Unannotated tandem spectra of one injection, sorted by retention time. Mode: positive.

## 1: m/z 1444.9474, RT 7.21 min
964.6378(0.085)
963.6376(0.172)
484.3271(0.043)
483.3293(0.249)
482.3228(1.000)
464.3069(0.042)

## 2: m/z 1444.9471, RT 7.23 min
964.6520(0.036)
963.6359(0.206)
484.3256(0.065)
483.3209(0.293)
482.3253(1.000)

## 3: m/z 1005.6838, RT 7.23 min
546.3507(0.061)
526.3677(0.058)
526.2797(0.139)
525.3742(0.311)
524.3638(0.996)
522.3539(0.042)
483.3276(0.082)
482.3219(0.317)
464.3032(0.049)
342.3170(0.045)
341.3039(0.082)
216.0638(0.049)
185.0748(0.059)
184.0717(1.000)

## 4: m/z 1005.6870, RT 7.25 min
546.3568(0.051)
526.3807(0.059)
526.2905(0.112)
525.3693(0.279)
524.3710(1.000)
506.3581(0.039)
483.3271(0.040)
482.3249(0.182)
465.3191(0.039)
464.3073(0.039)
341.3083(0.081)
185.0750(0.073)
184.0723(0.799)
184.0399(0.053)

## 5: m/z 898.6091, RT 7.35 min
548.3645(0.054)
547.3494(0.225)
547.2258(0.031)
546.3459(1.000)
546.2552(0.110)
546.2119(0.055)
488.2754(0.054)
487.2735(0.213)
104.1069(0.219)

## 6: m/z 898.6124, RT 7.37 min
548.3519(0.058)
547.3560(0.258)
546.3495(1.000)
488.2825(0.053)
487.2773(0.215)
104.1064(0.271)

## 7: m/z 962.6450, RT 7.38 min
526.3754(0.034)
525.3719(0.224)
524.3683(1.000)
184.0735(0.141)
104.1079(0.101)

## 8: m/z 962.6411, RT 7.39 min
526.3672(0.046)
525.3691(0.294)
524.3672(1.000)
506.3597(0.044)
184.0716(0.139)
104.1070(0.118)

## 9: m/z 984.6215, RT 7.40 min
548.3442(0.076)
547.3544(0.282)
546.3488(1.000)
525.3691(0.033)
524.3667(0.360)
488.2860(0.033)
487.2867(0.072)
105.1134(0.046)
104.1068(0.240)

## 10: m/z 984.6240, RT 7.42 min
548.3557(0.049)
547.3528(0.247)
546.3475(1.000)
525.3771(0.032)
524.3717(0.469)
487.2798(0.097)
184.0739(0.044)
104.1080(0.110)

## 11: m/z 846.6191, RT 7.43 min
548.3505(0.085)
547.3533(0.311)
546.3482(1.000)
488.2743(0.033)
487.2736(0.326)
104.1065(0.219)

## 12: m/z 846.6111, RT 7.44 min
548.3515(0.077)
547.3577(0.293)
546.3514(1.000)
488.2841(0.137)
487.2744(0.375)
467.3311(0.082)
376.2502(0.054)
375.2513(0.081)
309.1908(0.052)
228.1335(0.086)
224.0454(0.051)
218.9855(0.052)
129.1015(0.058)
104.1077(0.397)

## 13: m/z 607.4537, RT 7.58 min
607.4470(1.000)
498.3651(0.085)
419.3488(0.055)
400.2061(0.053)
366.1244(0.058)
338.2375(0.284)
337.2339(0.716)
293.2090(0.131)
277.1446(0.091)
165.0888(0.159)
151.0748(0.081)
123.1150(0.056)
113.0225(0.058)
109.0943(0.060)

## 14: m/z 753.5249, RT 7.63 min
751.4691(0.033)
452.2962(0.038)
427.2705(0.089)
426.2647(0.236)
425.2667(1.000)
359.1336(0.032)
351.2387(0.090)
184.0735(0.174)
132.1127(0.034)
116.0669(0.038)

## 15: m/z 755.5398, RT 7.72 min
402.2657(0.241)
401.2624(1.000)
378.2676(0.031)
377.2622(0.135)

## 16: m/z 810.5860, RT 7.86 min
627.5201(0.035)
564.4077(0.042)
457.2699(0.123)
421.1949(0.036)
391.1337(0.055)
379.1656(0.057)
378.2598(0.036)
377.2683(0.152)
376.1143(0.046)
363.1544(0.054)
263.2329(0.038)
245.2241(0.045)
185.0718(0.117)
184.0732(1.000)

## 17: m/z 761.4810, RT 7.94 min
761.4843(0.569)
664.4387(0.031)
404.2858(0.095)
403.2785(0.150)
378.2652(0.096)
377.2661(0.160)
186.0775(0.031)
185.0788(0.061)
184.0746(1.000)

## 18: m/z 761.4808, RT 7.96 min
761.4800(0.897)
664.4308(0.047)
404.2921(0.046)
403.2810(0.160)
379.2710(0.032)
378.2675(0.089)
377.2643(0.167)
185.0773(0.079)
184.0722(1.000)

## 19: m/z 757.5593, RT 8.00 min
404.2886(0.051)
403.2787(0.221)
378.2667(0.040)
377.2667(0.169)
185.0761(0.062)
184.0729(1.000)

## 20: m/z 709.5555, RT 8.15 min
380.2816(0.204)
379.2763(0.621)
378.2628(0.107)
377.2613(0.523)
355.2663(0.035)
354.2630(0.223)
353.2614(1.000)
184.0722(0.117)

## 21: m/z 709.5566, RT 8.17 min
380.2842(0.175)
379.2800(0.736)
377.2649(0.049)
354.2681(0.191)
353.2642(1.000)

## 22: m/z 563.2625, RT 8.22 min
563.2639(1.000)
548.0278(0.015)
506.2611(0.020)
505.2623(0.026)
504.2456(0.072)
503.2324(0.022)
491.2505(0.019)
490.2231(0.016)
489.2464(0.014)
459.2612(0.015)
445.2345(0.015)
431.2207(0.014)
421.3683(0.017)
93.0708(0.015)

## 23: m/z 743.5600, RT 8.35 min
743.5575(0.222)
605.5479(0.071)
603.5193(0.078)
462.3795(0.042)
461.3696(0.102)
265.2541(0.042)
264.1434(0.072)
263.1337(0.116)
233.1623(0.051)
185.0768(0.038)
184.0711(1.000)
120.0837(0.099)
109.1006(0.049)
86.0955(0.148)

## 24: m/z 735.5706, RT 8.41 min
419.2848(0.042)
380.2871(0.100)
379.2861(0.388)
379.2042(0.058)
378.2729(0.038)
377.2782(0.106)
185.0712(0.040)
184.0747(1.000)
124.9966(0.030)

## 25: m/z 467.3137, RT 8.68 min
342.2985(0.149)
341.3001(0.566)
201.0467(0.089)
183.0370(0.550)
177.0557(0.047)
169.0277(0.043)
168.1392(0.045)
155.0120(1.000)
127.0182(0.220)
113.0048(0.078)
104.9884(0.050)
98.9853(0.300)
95.0924(0.080)
91.0579(0.050)

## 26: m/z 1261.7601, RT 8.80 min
572.5215(0.034)
367.1385(0.135)
366.1361(1.000)
204.0850(0.168)
186.0733(0.050)

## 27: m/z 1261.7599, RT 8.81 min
368.1455(0.037)
367.1435(0.154)
366.1364(1.000)
204.0826(0.182)
186.0748(0.090)

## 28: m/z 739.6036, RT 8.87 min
597.3877(0.035)
437.2899(0.036)
383.3035(0.050)
382.2979(0.232)
381.2950(1.000)
380.2990(0.056)
379.2766(0.145)
378.2701(0.059)
377.2484(0.048)
278.1429(0.041)
235.1285(0.037)
185.0744(0.074)
184.0733(0.367)
133.0986(0.037)

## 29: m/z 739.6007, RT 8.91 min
385.2408(0.060)
383.3028(0.100)
382.2992(0.232)
381.2962(1.000)
381.2296(0.071)
379.2868(0.123)
379.2558(0.076)
337.2784(0.049)
335.2163(0.066)
301.2441(0.045)
290.2893(0.046)
184.0745(0.499)
109.1048(0.054)
89.0628(0.048)

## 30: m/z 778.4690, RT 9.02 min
575.5109(0.035)
379.2670(0.035)
350.0902(0.048)
275.0680(0.181)
274.9944(0.031)
247.0695(0.061)
233.1774(0.035)
184.0705(1.000)
179.0439(0.033)
166.0958(0.030)
165.0889(0.101)
163.1587(0.036)
146.9844(0.054)
86.0948(0.060)

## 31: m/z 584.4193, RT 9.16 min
504.3595(0.167)
352.2415(0.155)
300.1382(0.199)
299.1385(1.000)
286.1364(0.187)
237.1650(0.158)
221.1499(0.199)
197.1272(0.217)
183.1168(0.134)
173.1305(0.138)
159.1194(0.141)
157.0914(0.194)
145.0995(0.222)
95.0887(0.154)

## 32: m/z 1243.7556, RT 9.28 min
555.5176(0.044)
536.5087(0.042)
460.3693(0.038)
400.3428(0.038)
368.1440(0.081)
367.1554(0.117)
366.1404(1.000)
283.1810(0.040)
205.0977(0.057)
204.0857(0.212)
184.0803(0.038)
127.0561(0.045)
126.0576(0.048)

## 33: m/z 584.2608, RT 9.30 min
300.1382(0.147)
299.1347(1.000)
287.1316(0.053)
286.1256(0.286)
271.1030(0.040)
269.1008(0.031)
227.1149(0.044)

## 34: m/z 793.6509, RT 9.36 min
605.5500(0.038)
451.3237(0.070)
450.3207(0.227)
450.2555(0.039)
449.3192(1.000)
368.3111(0.041)
367.3130(0.217)
233.1796(0.040)
185.0745(0.051)
184.0700(0.282)
175.1301(0.077)
117.0868(0.030)

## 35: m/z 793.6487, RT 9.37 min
606.5633(0.109)
605.5544(0.089)
451.3157(0.079)
450.3237(0.455)
449.3223(1.000)
449.2501(0.064)
448.2862(0.060)
368.3222(0.189)
368.2728(0.070)
367.3166(0.326)
339.2888(0.101)
185.0693(0.074)
184.0707(0.575)
85.1027(0.067)

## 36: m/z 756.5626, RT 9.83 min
756.5633(0.404)
184.0722(1.000)

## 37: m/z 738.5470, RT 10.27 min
738.5484(1.000)
679.4597(0.065)
563.3697(0.087)
505.3443(0.097)
389.2432(0.076)
371.2416(0.071)
251.1931(0.063)
233.1717(0.197)
231.1554(0.076)
185.0705(0.081)
184.0716(0.256)
175.1345(0.107)
159.1393(0.078)
117.0887(0.140)

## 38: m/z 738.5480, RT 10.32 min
738.5480(1.000)
679.4658(0.027)
621.4354(0.023)
573.5333(0.025)
563.3654(0.033)
483.3495(0.022)
291.2116(0.039)
241.0277(0.024)
184.0744(0.120)
175.1256(0.033)
157.1223(0.049)
117.0906(0.044)
115.0772(0.047)
87.0443(0.025)

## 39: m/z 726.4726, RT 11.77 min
687.4379(0.104)
686.4383(0.444)
685.4345(1.000)

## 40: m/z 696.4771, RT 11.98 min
562.5049(0.056)
561.5021(0.260)
561.4474(0.062)
561.4125(0.047)
560.4940(1.000)
560.4454(0.115)
560.4012(0.065)
135.0054(0.050)

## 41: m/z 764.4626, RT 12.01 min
561.4932(0.099)
560.4965(0.190)
389.2397(0.100)
251.1853(0.066)
233.1764(0.108)
227.0765(0.063)
226.9505(1.000)
219.9362(0.064)
192.1287(0.068)
184.0579(0.101)
175.1301(0.101)
158.9642(0.248)
117.0943(0.070)
90.9772(0.109)

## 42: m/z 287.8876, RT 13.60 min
226.8937(0.408)
224.8859(0.124)
217.9059(0.158)
215.9024(1.000)
214.9075(0.221)
198.8972(0.191)
197.8940(0.337)
190.8690(0.176)
179.8820(0.147)
172.8587(0.464)
148.9575(0.124)
143.8607(0.157)
128.8661(0.131)
110.0729(0.304)

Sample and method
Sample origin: Mus musculus
Acquired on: maXis
Preparation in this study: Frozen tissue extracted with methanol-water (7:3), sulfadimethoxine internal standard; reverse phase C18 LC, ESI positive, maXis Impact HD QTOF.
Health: healthy
Method: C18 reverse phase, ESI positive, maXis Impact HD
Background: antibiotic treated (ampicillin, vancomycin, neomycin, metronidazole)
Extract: methanol-water (7:3)
Treatment: gavage of Tyrosocholic acid
Material: caecum
Project: Antibiotic Mice All Tissue
